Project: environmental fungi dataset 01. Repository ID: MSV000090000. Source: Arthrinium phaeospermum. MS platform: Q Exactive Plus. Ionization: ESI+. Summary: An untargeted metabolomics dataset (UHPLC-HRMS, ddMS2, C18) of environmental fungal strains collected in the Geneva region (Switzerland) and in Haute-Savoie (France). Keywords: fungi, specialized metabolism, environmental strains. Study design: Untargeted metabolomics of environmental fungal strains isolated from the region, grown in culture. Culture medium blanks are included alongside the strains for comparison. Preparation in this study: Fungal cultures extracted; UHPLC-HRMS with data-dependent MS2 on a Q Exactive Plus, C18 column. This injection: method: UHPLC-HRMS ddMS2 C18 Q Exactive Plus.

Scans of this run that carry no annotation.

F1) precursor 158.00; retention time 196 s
strong (>30%): 97.0082 125.0028
medium (5-30%): 78.9978 106.9924
weak (<5%): 139.0183

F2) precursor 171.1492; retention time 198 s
strong (>30%): 72.0452 89.0716 171.1494
medium (5-30%): 55.0552 83.0863 97.0083 148.0186
weak (<5%): 126.9555 130.0081 144.9664

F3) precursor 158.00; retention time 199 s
strong (>30%): 97.0082 102.0919 106.9925 125.0028
medium (5-30%): 57.0708 78.9978
weak (<5%): 139.0183

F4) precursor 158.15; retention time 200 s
strong (>30%): 97.0082 106.9925 125.0028
medium (5-30%): 57.0708 78.9978 102.0919
weak (<5%): 139.0184

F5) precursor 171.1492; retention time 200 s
strong (>30%): 72.0452 89.0716 171.1494
medium (5-30%): 55.0552 83.0863 97.0084 148.0189
weak (<5%): 65.9584 126.9558 130.0082

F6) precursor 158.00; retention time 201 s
strong (>30%): 97.0082 125.0028
medium (5-30%): 78.9978 102.0919 106.9925 139.0184
weak (<5%): 57.0708

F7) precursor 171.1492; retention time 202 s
strong (>30%): 72.0452 89.0716 171.1494
medium (5-30%): 55.0552 83.0863 97.0081 148.0189
weak (<5%): 126.9560 130.0082 144.9661

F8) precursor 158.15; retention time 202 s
strong (>30%): 97.0082 125.0028
medium (5-30%): 78.9978 102.0919 106.9924
weak (<5%): 139.0184

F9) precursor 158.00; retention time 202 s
strong (>30%): 97.0082 125.0029
medium (5-30%): 78.9978 102.0919 106.9925 139.0184

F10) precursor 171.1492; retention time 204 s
strong (>30%): 72.0452 89.0716 171.1494
medium (5-30%): 55.0551 69.0707 83.0863 97.0080 148.0184
weak (<5%): 126.9558 144.9661

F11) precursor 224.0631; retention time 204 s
strong (>30%): 155.9749 177.9565 200.9726 224.0647
medium (5-30%): 93.0704 114.9489 132.9589 156.9826 165.0551 210.0127

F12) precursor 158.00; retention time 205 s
strong (>30%): 97.0082 125.0028
medium (5-30%): 78.9978 102.0919 106.9925 139.0184

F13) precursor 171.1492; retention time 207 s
strong (>30%): 72.0452 89.0716 171.1494
medium (5-30%): 55.0552 69.0705 83.0862 97.0081 148.0186
weak (<5%): 126.9559 144.9662

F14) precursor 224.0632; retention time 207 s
strong (>30%): 155.9747 177.9566 200.9725 224.0649
medium (5-30%): 96.9380 114.9484 132.9588 156.9828 174.9929 210.0118

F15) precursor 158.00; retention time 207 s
strong (>30%): 97.0082 125.0029
medium (5-30%): 78.9978 106.9925 139.0183
weak (<5%): 102.0919

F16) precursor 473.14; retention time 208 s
strong (>30%): 149.0236 473.1449
medium (5-30%): 121.0287 193.0498 341.0662 359.0772 385.0925 429.1188
weak (<5%): 65.0394

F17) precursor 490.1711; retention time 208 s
strong (>30%): 149.0236 473.1453
medium (5-30%): 193.0496 385.0918 429.1189
weak (<5%): 359.0776

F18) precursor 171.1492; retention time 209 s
strong (>30%): 72.0452 89.0716 171.1494
medium (5-30%): 55.0552 83.0862 97.0081 148.0189
weak (<5%): 69.0709 126.9559 144.9660

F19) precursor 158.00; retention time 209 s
strong (>30%): 97.0082 125.0028
medium (5-30%): 78.9977 106.9925
weak (<5%): 102.0918 139.0184 158.0028

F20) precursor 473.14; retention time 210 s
strong (>30%): 149.0237 473.1454
medium (5-30%): 193.0499 341.0671 359.0781 385.0924 429.1198
weak (<5%): 65.0394 231.2420 367.2662

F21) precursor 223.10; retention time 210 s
strong (>30%): 149.0236 177.0549 209.0119
medium (5-30%): 73.0476 91.0581 207.0323
weak (<5%): 121.0290

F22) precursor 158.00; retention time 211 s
strong (>30%): 97.0082 125.0029
medium (5-30%): 78.9978 106.9925 139.0184

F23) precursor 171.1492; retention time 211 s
strong (>30%): 72.0452 89.0716 171.1494
medium (5-30%): 55.0552 83.0863 148.0183
weak (<5%): 53.9399 69.0706 97.0084 130.0081

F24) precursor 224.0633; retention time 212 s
strong (>30%): 155.9749 156.9828 177.9565 200.9725 210.0121 224.0646
medium (5-30%): 114.9484 132.9590 150.0269 165.0546

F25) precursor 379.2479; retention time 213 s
strong (>30%): 153.0547 361.2372
medium (5-30%): 125.0601 141.0542 379.2483
weak (<5%): 93.0704 123.1174 135.1171 153.1277 361.1958

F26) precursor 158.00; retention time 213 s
strong (>30%): 97.0082 125.0028
medium (5-30%): 78.9978 106.9925 139.0184

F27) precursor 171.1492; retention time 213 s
strong (>30%): 72.0452 89.0716 171.1494
medium (5-30%): 55.0552 69.0707 83.0863 97.0081 148.0189
weak (<5%): 126.9558 144.9662

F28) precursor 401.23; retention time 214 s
strong (>30%): 401.2304
weak (<5%): 76.0060 149.8472 166.0684 326.1046

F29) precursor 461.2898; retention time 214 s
strong (>30%): 153.0549 461.2903
medium (5-30%): 125.0601 145.1017 175.1483 201.1642 219.1743 371.2230 443.2792
weak (<5%): 353.2118

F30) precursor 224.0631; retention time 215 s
strong (>30%): 155.9749 156.9831 177.9569 200.9726 224.0647
medium (5-30%): 114.9485 132.9592 174.9933 208.0336 210.0119
